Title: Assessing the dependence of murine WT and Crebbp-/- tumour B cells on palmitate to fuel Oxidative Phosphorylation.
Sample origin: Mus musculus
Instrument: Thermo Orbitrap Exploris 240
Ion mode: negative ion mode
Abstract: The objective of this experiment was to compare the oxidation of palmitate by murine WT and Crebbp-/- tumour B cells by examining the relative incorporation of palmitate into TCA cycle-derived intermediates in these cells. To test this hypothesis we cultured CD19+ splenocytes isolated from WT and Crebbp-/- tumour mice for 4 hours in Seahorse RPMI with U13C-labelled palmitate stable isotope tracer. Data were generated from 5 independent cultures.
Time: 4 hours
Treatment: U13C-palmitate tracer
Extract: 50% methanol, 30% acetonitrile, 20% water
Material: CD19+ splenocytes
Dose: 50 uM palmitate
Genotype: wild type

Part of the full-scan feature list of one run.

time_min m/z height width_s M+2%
2.07 786.529 1.4e5 48 -
2.07 810.529 1.1e5 53 -
2.07 168.082 5.5e4 36 -
2.07 239.023 4.5e4 31 -
2.07 141.020 4.0e4 34 -
2.09 182.964 4.5e5 10 -
2.09 179.056 8.1e4 56 -
2.09 738.220 3.9e4 14 -
2.09 147.030 3.7e4 24 -
2.10 103.999 3.1e5 42 -
2.10 154.947 3.7e4 18 -
2.12 168.050 4.0e5 13 -
2.12 75.018 9.7e4 13 -
2.14 71.014 2.0e5 6 -
2.14 74.025 1.2e5 5 -
2.14 787.533 7.6e4 42 -
2.14 838.560 4.3e4 49 -
2.14 221.082 3.2e4 8 -
2.15 155.071 3.2e4 12 -
2.15 217.066 3.2e4 15 -
2.17 165.058 1.6e5 7 -
2.17 812.544 5.1e4 32 -
2.18 443.150 3.2e4 12 -
2.18 186.974 3.2e4 7 -
2.20 154.041 3.5e5 8 -
2.20 165.021 1.6e5 29 -
2.20 90.042 4.6e4 54 -
2.20 213.964 4.2e4 9 -
2.20 491.991 4.0e4 10 -
2.21 392.032 5.9e4 16 -
2.21 166.059 5.7e4 25 -
2.21 185.112 4.9e4 55 -
2.21 235.170 4.5e4 53 -
2.21 78.919 3.3e4 12 -
2.23 182.964 4.6e5 12 -
2.23 116.035 4.8e4 6 -
2.23 336.898 3.8e4 12 -
2.23 91.030 3.7e4 8 -
2.23 253.086 3.5e4 19 -
2.23 269.016 3.3e4 9 -
2.24 165.041 2.9e5 25 -
2.24 603.119 4.3e4 39 -
2.26 220.936 6.7e4 24 -
2.27 98.025 5.7e5 96 -
2.27 129.019 5.2e5 17 -
2.27 100.946 3.5e5 6 -
2.29 154.041 4.3e5 6 -
2.29 788.543 4.1e4 36 -
2.31 94.066 4.0e5 15 -
2.31 76.988 5.9e4 34 -
2.31 108.009 3.7e4 31 -
2.31 221.046 3.5e4 16 -
2.32 267.233 4.9e4 33 -
2.32 298.914 4.7e4 31 -
2.34 158.127 2.1e5 14 -
2.34 410.042 6.9e4 39 -
2.34 82.043 4.0e4 19 -
2.35 128.997 3.5e5 248 -
2.35 470.009 5.7e4 31 -
2.35 298.047 5.3e4 24 -
2.35 141.021 4.8e4 18 -
2.35 252.124 3.2e4 9 -
2.37 108.996 2.2e5 37 -
2.37 194.906 8.0e4 32 -
2.37 276.932 7.0e4 31 -
2.37 255.160 4.7e4 20 -
2.37 159.007 4.5e4 10 -
2.37 207.012 4.4e4 14 -
2.37 342.998 3.6e4 10 -
2.38 254.221 4.1e4 12 -
2.40 129.019 6.3e5 7 -
2.40 241.217 6.0e5 27 -
2.40 199.170 2.7e5 25 -
2.40 213.186 2.4e5 32 -
2.40 143.108 1.9e5 20 -
2.40 169.123 1.3e5 28 -
2.40 83.025 9.4e4 20 -
2.40 239.202 7.2e4 22 -
2.40 211.170 6.1e4 28 -
2.40 147.093 5.8e4 17 -
2.40 285.207 4.3e4 19 -
2.41 91.022 3.9e5 8 -
2.41 227.202 3.5e5 27 -
2.41 185.155 2.8e5 24 -
2.41 171.139 2.7e5 30 -
2.41 175.002 8.9e4 9 -
2.41 227.165 8.2e4 29 -
2.41 279.233 5.0e4 25 -
2.41 136.090 4.6e4 13 -
2.43 269.249 5.1e5 30 -
2.43 185.118 2.2e5 23 -
2.43 108.082 9.9e4 25 -
2.43 177.092 8.6e4 21 -
2.43 163.015 7.9e4 30 -
2.43 297.280 7.2e4 24 -
2.43 277.145 4.7e4 20 -
2.43 283.228 4.4e4 28 -
2.43 556.325 3.9e4 9 -
2.44 135.971 6.1e5 13 -
2.44 140.025 3.7e5 263 -
